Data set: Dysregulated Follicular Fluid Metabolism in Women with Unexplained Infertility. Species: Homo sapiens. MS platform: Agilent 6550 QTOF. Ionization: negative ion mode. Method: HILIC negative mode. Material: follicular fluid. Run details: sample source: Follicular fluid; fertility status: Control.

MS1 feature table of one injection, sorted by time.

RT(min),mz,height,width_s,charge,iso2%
11.28,114.019,5.8e2,71,-,-
11.28,388.991,5.3e2,20,-,-
11.28,433.066,4.7e2,18,-,-
11.28,383.004,3.7e2,11,-,-
11.28,374.087,3.7e2,17,-,-
11.32,220.984,1.1e3,60,-,-
11.32,233.008,8.7e2,8,-,-
11.32,356.979,5.6e2,11,-,-
11.32,238.993,5.1e2,7,-,-
11.32,122.025,4.5e2,17,-,-
11.33,234.984,6.8e2,14,-,-
11.33,538.313,3.4e2,24,-,-
11.37,111.005,1.0e3,12,-,-
11.37,350.113,7.1e2,43,-,-
11.37,233.063,6.6e2,24,-,-
11.37,134.020,4.8e2,12,-,-
11.37,254.869,3.0e2,15,-,-
11.38,232.984,1.0e3,15,-,-
11.38,254.991,8.8e2,35,-,-
11.38,266.999,8.7e2,18,-,-
11.38,289.010,7.3e2,15,-,-
11.38,353.200,7.0e2,42,-,-
11.38,355.020,5.5e2,18,-,-
11.38,193.993,4.5e2,33,-,-
11.40,246.995,9.9e2,11,-,-
11.40,304.986,7.8e2,23,-,-
11.40,115.920,7.6e2,22,-,-
11.40,317.098,7.5e2,113,-,-
11.40,319.002,6.7e2,28,-,-
11.40,205.035,4.9e2,21,-,-
11.40,329.000,3.0e2,10,-,-
11.42,208.983,1.1e3,15,-,-
11.42,187.940,6.7e2,17,-,-
11.42,120.991,6.2e2,23,-,-
11.42,485.165,3.9e2,16,-,-
11.43,202.993,9.9e2,62,-,-
11.43,206.996,9.1e2,28,-,-
11.43,373.011,7.1e2,12,-,-
11.43,307.002,7.0e2,27,-,-
11.43,176.012,5.3e2,21,-,-
11.47,190.994,1.2e3,5,-,-
11.47,222.998,7.1e2,9,-,-
11.47,356.980,5.9e2,11,-,-
11.47,202.932,4.3e2,20,-,-
11.47,369.000,4.2e2,9,-,-
11.47,196.951,4.1e2,7,-,-
11.49,285.037,4.8e2,8,-,-
11.49,156.030,3.2e2,28,-,-
11.51,263.002,6.3e2,16,-,-
11.51,156.935,5.5e2,36,-,-
11.51,314.879,4.6e2,12,-,-
11.51,128.008,4.5e2,8,-,-
11.51,127.037,4.5e2,17,-,-
11.51,361.016,3.6e2,12,-,-
11.52,178.991,9.7e2,9,-,-
11.52,241.010,8.7e2,11,-,-
11.52,498.203,5.4e2,31,-,-
11.54,151.039,5.3e2,88,-,-
11.54,351.007,5.3e2,6,-,-
11.54,100.011,4.0e2,18,-,-
11.54,216.925,3.4e2,11,-,-
11.57,308.098,1.1e3,28,-,-
11.57,248.998,1.0e3,30,-,-
11.57,268.994,9.6e2,13,-,-
11.57,261.001,9.1e2,17,-,-
11.57,282.040,9.0e2,21,-,-
11.57,255.229,7.7e2,37,-,-
11.57,301.001,7.4e2,23,-,-
11.57,173.829,7.0e2,67,-,-
11.57,301.052,6.7e2,7,-,-
11.57,193.993,5.6e2,27,-,-
11.57,499.283,3.7e2,11,-,-
11.59,198.998,1.2e3,30,-,-
11.59,264.991,9.4e2,28,-,-
11.59,267.072,8.8e2,39,-,-
11.59,284.996,7.8e2,44,-,-
11.59,116.927,6.7e2,18,-,-
11.59,265.009,5.5e2,6,-,-
11.61,292.984,6.3e2,16,-,-
11.61,313.164,5.6e2,32,-,-
11.61,292.083,4.0e2,25,-,-
11.61,374.087,3.9e2,17,-,-
11.62,247.024,1.3e3,28,-,-
11.62,220.982,1.2e3,16,-,-
11.62,326.991,8.5e2,11,-,-
11.62,254.046,8.2e2,45,-,-
11.62,504.308,7.0e2,39,-,-
11.62,358.996,6.9e2,18,-,-
11.62,401.219,3.9e2,14,-,-
11.64,212.996,9.9e2,18,-,-
11.64,222.994,9.6e2,16,-,-
11.64,190.014,8.0e2,28,-,-
11.64,127.002,7.5e2,16,-,-
11.64,327.034,5.9e2,15,-,-
11.64,176.014,4.8e2,16,-,-
11.64,201.799,2.7e2,13,-,-
11.66,197.003,1.0e3,56,-,-
11.66,209.031,8.5e2,7,-,-
11.66,286.993,8.1e2,11,-,-
11.66,370.998,7.8e2,12,-,-
11.66,306.999,7.2e2,14,-,-
11.66,335.038,7.1e2,4,-,-
11.66,114.019,6.2e2,54,-,-
11.66,368.998,6.0e2,5,-,-
11.66,139.003,5.8e2,20,-,-
11.67,182.991,1.1e3,11,-,-
11.67,342.024,5.5e2,64,-,-
11.67,366.996,5.1e2,4,-,-
11.67,135.006,4.9e2,14,-,-
11.67,270.983,4.6e2,10,-,-
11.67,161.001,4.1e2,7,-,-
11.67,371.098,3.7e2,9,-,-
11.67,153.054,3.1e2,9,-,-
11.69,498.288,1.0e3,36,-,-
11.69,283.260,6.0e2,16,-,-
11.69,238.049,5.3e2,23,-,-
11.69,205.035,3.7e2,7,-,-
11.71,228.992,9.3e2,7,-,-
11.71,274.993,8.2e2,12,-,-
11.71,298.858,5.9e2,35,-,-
11.72,121.028,1.2e3,112,-,-
11.72,215.053,6.2e2,8,-,-
11.72,239.013,6.2e2,24,-,-
11.72,153.018,5.5e2,31,-,-
11.72,301.051,4.9e2,5,-,-
11.72,381.020,3.9e2,11,-,-
11.74,216.991,1.2e3,11,-,-
11.74,208.996,1.1e3,9,-,-
11.74,565.332,1.0e3,36,-,-
11.74,296.868,5.7e2,38,-,-
11.77,248.974,9.4e2,23,-,-
11.77,231.930,7.5e2,35,-,-
11.77,171.018,7.3e2,51,-,-
11.77,281.003,6.5e2,6,-,-
11.77,183.030,4.6e2,13,-,-
11.77,103.919,4.5e2,31,-,-
11.77,187.134,3.8e2,8,-,-
11.77,393.020,3.6e2,11,-,-
11.77,391.001,2.8e2,9,-,-
11.79,315.005,7.9e2,12,-,-
11.79,497.290,7.5e2,20,-,-
11.79,240.993,7.4e2,12,-,-
11.79,336.995,6.2e2,12,-,-
11.81,293.178,7.7e2,25,-,-
11.81,185.004,6.5e2,15,-,-
11.81,210.998,6.0e2,22,-,-
11.81,234.003,6.0e2,14,-,-
11.81,100.010,3.2e2,9,-,-
11.82,209.028,1.1e3,39,-,-
11.82,176.823,7.2e2,26,-,-
11.82,103.000,4.3e2,9,-,-
11.82,325.978,4.0e2,6,-,-
11.84,222.997,1.1e3,17,-,-
11.84,188.998,8.5e2,47,-,-
11.84,350.114,6.8e2,22,-,-
11.84,296.997,6.4e2,21,-,-
11.84,134.016,6.1e2,21,-,-
11.84,588.329,5.9e2,42,-,-
11.84,347.223,5.7e2,12,-,-
11.84,498.201,5.2e2,33,-,-
11.84,312.998,5.0e2,10,-,-
11.84,161.002,4.7e2,8,-,-
11.84,413.027,3.1e2,9,-,-
11.86,319.002,8.7e2,15,-,-
11.86,146.024,7.8e2,7,-,-
11.86,279.008,5.1e2,7,-,-
11.86,204.927,3.9e2,14,-,-
11.86,126.904,3.8e2,17,-,-
11.86,280.958,3.5e2,7,-,-
11.86,405.002,3.2e2,5,-,-
11.87,244.983,9.8e2,7,-,-
11.87,341.003,9.1e2,69,-,-
11.87,355.008,5.5e2,8,-,-
11.87,179.034,4.2e2,25,-,-
11.87,285.042,3.9e2,15,-,-
11.89,447.093,4.5e2,20,-,-
11.89,149.003,4.4e2,13,-,-
11.89,369.174,4.3e2,31,-,-
11.91,144.991,8.9e2,32,-,-
11.91,164.836,5.9e2,42,-,-
11.91,365.025,4.5e2,10,-,-
11.91,237.901,4.4e2,20,-,-
11.91,461.111,4.0e2,17,-,-
11.92,282.038,9.5e2,29,-,-
11.92,298.996,8.3e2,21,-,-
11.92,219.006,7.7e2,11,-,-
11.92,187.941,7.4e2,57,-,-
11.92,302.998,6.5e2,9,-,-
11.92,128.008,6.0e2,12,-,-
11.92,367.005,4.7e2,13,-,-
11.92,401.002,3.7e2,10,-,-
11.92,314.881,3.6e2,10,-,-
11.92,170.017,3.1e2,13,-,-
11.96,130.027,5.8e2,6,-,-
11.96,202.932,5.6e2,21,-,-
11.96,339.000,5.1e2,10,-,-
11.97,173.002,9.6e2,16,-,-
11.97,341.003,8.2e2,28,-,-
11.97,370.993,7.3e2,15,-,-
11.97,296.870,5.1e2,35,-,-
